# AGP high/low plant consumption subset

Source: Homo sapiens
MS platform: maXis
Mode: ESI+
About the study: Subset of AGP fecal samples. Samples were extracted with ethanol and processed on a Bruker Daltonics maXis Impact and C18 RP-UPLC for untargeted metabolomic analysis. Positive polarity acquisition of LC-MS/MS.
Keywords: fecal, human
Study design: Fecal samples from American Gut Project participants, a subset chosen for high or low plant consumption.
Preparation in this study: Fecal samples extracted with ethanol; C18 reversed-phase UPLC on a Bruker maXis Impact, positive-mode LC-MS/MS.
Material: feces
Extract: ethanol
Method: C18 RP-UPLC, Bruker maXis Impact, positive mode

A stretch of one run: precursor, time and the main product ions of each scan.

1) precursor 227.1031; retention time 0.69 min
79.055 3
100.967 7
117.035 6
119.949 9
128.961 4
133.949 6
135.948 5
137.013 6
139.055 11
140.906 3
145.019 16
147.119 7
156.973 4
160.982 4
163.027 8
181.039 7
181.079 8
186.959 10
202.985 3
203.888 4
205.092 5
207.058 12
207.980 6
227.105 100

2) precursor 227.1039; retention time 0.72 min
95.088 10
100.084 8
100.931 3
112.976 4
114.969 4
116.973 14
117.933 7
118.944 4
131.931 6
141.958 3
145.017 7
156.978 7
159.963 7
161.063 9
161.973 6
163.030 7
163.930 4
167.039 7
174.986 5
177.983 8
180.122 4
181.034 13
181.943 5
183.044 8
183.078 11
184.968 20
185.965 6
189.039 6
199.087 6
201.886 7
204.967 9
205.041 6
207.053 33
207.152 6
208.058 4
227.103 100

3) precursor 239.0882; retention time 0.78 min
87.045 12
87.980 15
108.013 12
140.094 16
160.968 14
161.131 16
169.930 9
178.117 14
214.921 7
239.086 100

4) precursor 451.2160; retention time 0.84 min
151.979 3
170.039 7
204.890 4
266.119 5
307.875 5
323.875 3
324.164 3
341.239 3
352.766 5
355.189 3
358.417 4
359.238 9
373.039 3
374.778 4
375.354 6
393.209 29
394.213 11
447.037 2
449.024 5
451.211 100

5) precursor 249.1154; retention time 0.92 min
109.074 11
119.912 10
148.056 12
149.964 15
161.063 12
181.043 9
189.042 9
195.031 10
201.969 10
203.938 10
219.934 12
225.063 6
238.912 10
249.116 100

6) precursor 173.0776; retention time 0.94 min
85.946 19
102.969 42
122.019 13
126.971 12
131.996 9
150.024 19
155.058 21
155.977 16
156.975 10
168.021 6
173.077 100

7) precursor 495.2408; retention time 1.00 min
86.062 2
97.066 2
121.062 2
134.093 3
138.007 2
146.099 2
182.163 2
195.150 1
231.934 2
232.835 2
259.810 2
272.133 1
274.155 2
284.920 2
287.237 2
334.704 3
367.945 2
369.196 2
392.823 2
393.208 2
428.863 2
437.228 10
438.239 3
441.279 2
446.042 2
448.343 2
451.228 2
451.875 2
452.826 2
454.285 2
491.065 1
491.973 2
492.268 2
493.158 3
493.225 3
495.243 100

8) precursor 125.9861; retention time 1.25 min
78.985 14
84.959 100
102.971 33

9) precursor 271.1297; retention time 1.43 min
95.086 11
110.044 11
119.083 9
151.017 6
155.967 7
167.180 9
182.925 10
195.051 6
198.143 12
205.152 5
207.056 10
210.092 8
225.220 7
229.205 5
233.072 7
234.954 10
247.028 7
249.109 11
251.084 25
264.860 10
271.130 100

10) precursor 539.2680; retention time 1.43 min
215.845 3
239.089 4
246.895 5
272.038 3
284.859 4
324.205 3
342.274 5
347.918 3
350.086 4
358.101 4
365.928 3
371.724 3
386.732 3
407.703 5
420.165 4
441.710 4
451.479 5
452.389 4
456.766 4
464.808 4
473.117 4
476.267 10
476.714 4
477.402 5
481.257 23
482.272 3
484.765 3
485.755 4
485.852 4
494.367 4
495.038 3
505.262 3
505.794 3
508.761 3
523.270 3
539.265 100

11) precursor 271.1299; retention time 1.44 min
161.066 11
161.103 10
163.881 3
183.074 11
183.960 4
197.083 9
202.253 15
207.050 20
211.006 9
220.108 5
229.017 11
241.025 7
246.903 7
247.026 8
250.967 7
251.076 14
252.084 6
253.077 8
264.917 9
266.906 10
271.129 100

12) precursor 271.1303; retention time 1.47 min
100.990 4
144.994 10
145.014 7
182.844 4
183.014 5
183.076 6
183.142 3
184.064 3
193.002 6
207.057 8
231.936 6
233.069 8
234.949 7
238.909 7
247.025 9
251.081 9
252.079 6
255.917 6
258.171 4
265.034 11
269.251 8
271.131 100

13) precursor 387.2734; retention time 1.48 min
178.120 13
205.130 100
206.134 13
327.866 2

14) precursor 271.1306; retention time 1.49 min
82.065 6
84.960 6
124.991 9
135.047 10
138.928 7
145.020 14
151.033 5
166.995 5
190.048 7
205.163 9
207.058 10
225.061 8
227.100 9
230.929 8
247.904 8
248.895 8
251.077 20
271.129 100

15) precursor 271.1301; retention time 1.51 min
145.083 9
161.066 16
189.037 11
195.052 9
203.941 9
206.080 6
207.054 15
219.079 9
224.907 10
225.063 8
226.098 6
230.016 5
251.081 14
269.240 8
271.132 100

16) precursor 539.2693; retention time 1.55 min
159.078 2
171.064 2
205.019 2
221.104 2
228.008 2
263.135 3
269.073 2
284.732 2
310.016 1
324.935 2
326.192 3
338.184 2
355.240 1
357.120 2
357.805 1
376.930 2
392.836 2
393.214 2
394.897 2
395.754 3
398.912 1
445.378 3
451.219 1
451.518 3
454.350 2
459.107 2
466.729 3
471.711 3
481.260 23
482.262 4
483.265 5
488.795 2
493.267 2
499.110 2
537.280 2
539.268 100

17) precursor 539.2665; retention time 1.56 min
174.134 2
185.948 1
192.090 2
250.065 2
277.914 2
283.037 2
334.827 2
343.967 2
356.158 2
367.760 3
367.930 1
373.742 2
387.378 3
389.931 3
402.744 1
413.925 1
415.859 1
421.374 2
441.814 1
446.783 2
453.781 1
455.764 2
461.497 3
476.134 2
481.263 13
481.924 1
482.257 10
483.273 1
485.766 2
502.139 2
515.313 1
526.644 1
536.313 2
536.800 1
537.251 1
539.267 100

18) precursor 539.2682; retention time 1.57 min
171.099 1
172.085 1
205.129 1
251.075 1
265.273 1
273.123 1
294.872 1
356.136 1
372.127 2
377.015 1
399.096 1
402.811 1
420.793 1
420.885 1
437.233 1
438.458 1
440.253 1
444.084 1
444.368 1
462.407 1
464.447 2
475.100 1
476.826 2
481.262 18
482.261 2
483.270 2
487.435 1
488.057 1
498.494 2
505.771 1
506.612 1
519.239 1
521.083 1
537.130 1
537.313 1
539.266 100

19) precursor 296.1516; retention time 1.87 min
111.120 30
124.077 41
139.040 29
160.964 25
181.023 23
209.079 25
216.936 33
226.951 37
230.025 21
235.040 25
238.978 15
239.880 15
249.042 18
249.884 25
253.078 37
259.090 31
267.042 21
277.916 27
278.091 43
278.932 36
286.881 24
294.148 55
296.152 100

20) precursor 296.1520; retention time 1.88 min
122.085 19
133.080 19
134.087 13
142.090 19
167.052 13
175.036 14
177.111 20
183.104 17
194.072 21
194.115 20
203.934 9
230.931 26
234.083 14
234.957 9
239.236 25
263.104 18
269.220 11
276.868 12
279.978 19
284.855 21
296.152 100

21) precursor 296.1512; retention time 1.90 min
89.059 12
107.084 10
110.038 14
115.965 11
130.086 12
130.163 4
133.088 15
135.054 4
141.000 12
160.986 9
161.013 11
170.941 9
180.102 11
182.931 8
185.928 12
205.127 15
234.075 11
239.073 8
247.949 12
249.128 13
259.910 14
261.258 9
269.906 12
279.232 14
294.143 12
296.153 100

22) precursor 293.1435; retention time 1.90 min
101.999 14
104.963 8
139.051 11
143.072 8
146.095 8
161.068 10
163.025 6
181.037 6
189.040 8
205.037 9
207.055 17
223.026 6
233.074 11
243.944 9
245.287 12
249.035 10
249.116 12
251.087 10
251.849 6
264.909 10
277.097 24
291.109 9
291.239 7
293.144 100

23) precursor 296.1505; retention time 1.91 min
86.100 7
87.048 9
163.028 6
169.015 6
172.952 6
179.003 9
181.047 9
187.905 6
190.079 6
214.921 8
239.102 10
241.109 6
250.954 10
257.892 6
263.103 12
271.848 4
272.053 6
280.884 6
284.906 11
294.150 11
296.152 100

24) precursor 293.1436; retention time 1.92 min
90.979 10
126.047 14
145.020 10
151.985 10
154.930 11
161.072 9
163.025 12
163.077 6
169.993 9
171.065 10
181.037 21
185.114 7
187.039 11
189.043 7
193.913 14
207.053 6
225.062 6
233.069 10
248.897 8
251.083 13
263.905 9
264.913 8
271.123 9
271.703 5
277.096 20
293.144 100

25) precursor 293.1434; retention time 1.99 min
89.056 13
107.085 11
119.003 13
127.038 3
133.972 5
139.050 5
143.977 5
152.919 5
161.065 7
163.030 8
172.959 7
181.037 9
202.107 9
207.054 35
218.955 6
219.081 6
222.020 5
225.062 4
233.071 19
243.113 5
250.873 10
251.078 35
254.040 7
268.895 7
269.074 7
271.035 8
273.894 6
277.092 15
291.112 6
293.143 100

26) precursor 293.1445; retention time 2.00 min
89.059 6
119.097 2
144.073 6
145.018 4
152.175 4
155.052 3
157.019 3
161.028 3
161.065 4
162.825 2
163.026 6
168.922 2
183.076 3
192.074 3
207.054 9
215.045 4
217.950 3
224.054 3
225.065 6
233.074 6
241.036 3
251.080 13
264.005 2
266.017 5
286.949 1
293.143 100

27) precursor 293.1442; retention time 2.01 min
89.059 3
100.989 3
119.003 3
129.079 3
133.064 3
133.087 2
152.060 3
154.017 4
156.136 3
161.069 4
163.027 4
174.075 4
177.122 3
181.039 7
183.077 3
189.044 6
193.070 3
196.085 4
206.974 3
207.057 4
215.065 3
217.967 3
231.061 4
231.092 3
232.936 3
233.070 7
236.963 3
237.104 4
249.069 3
250.085 4
251.080 3
255.880 3
259.193 3
268.925 3
277.091 6
293.144 100

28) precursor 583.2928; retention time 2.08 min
76.049 1
193.098 1
210.149 1
237.120 1
251.064 1
271.055 1
293.906 1
337.077 1
341.225 1
350.869 2
366.840 1
399.838 1
411.318 2
412.760 1
449.147 1
472.703 1
481.776 1
493.708 1
504.827 1
521.254 1
522.798 2
525.249 5
525.292 14
526.294 7
527.284 1
529.739 1
544.863 1
547.291 2
552.242 1
555.066 1
574.613 2
574.653 1
581.310 1
583.292 100

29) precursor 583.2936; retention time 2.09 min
103.039 1
104.041 1
227.048 2
278.148 1
282.909 1
345.031 1
350.764 1
366.337 1
372.136 1
376.181 1
398.832 1
417.191 1
419.214 2
465.765 1
470.853 1
471.132 1
506.812 1
521.236 1
525.286 23
525.724 2
526.291 6
527.295 1
531.042 1
535.834 1
538.103 1
540.086 1
542.368 1
544.134 1
544.802 1
560.616 1
562.524 1
564.102 1
577.064 1
581.196 1
581.355 1
583.294 100

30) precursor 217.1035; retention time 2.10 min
133.920 12
151.937 15
155.071 8
172.938 9
210.987 9
217.105 100
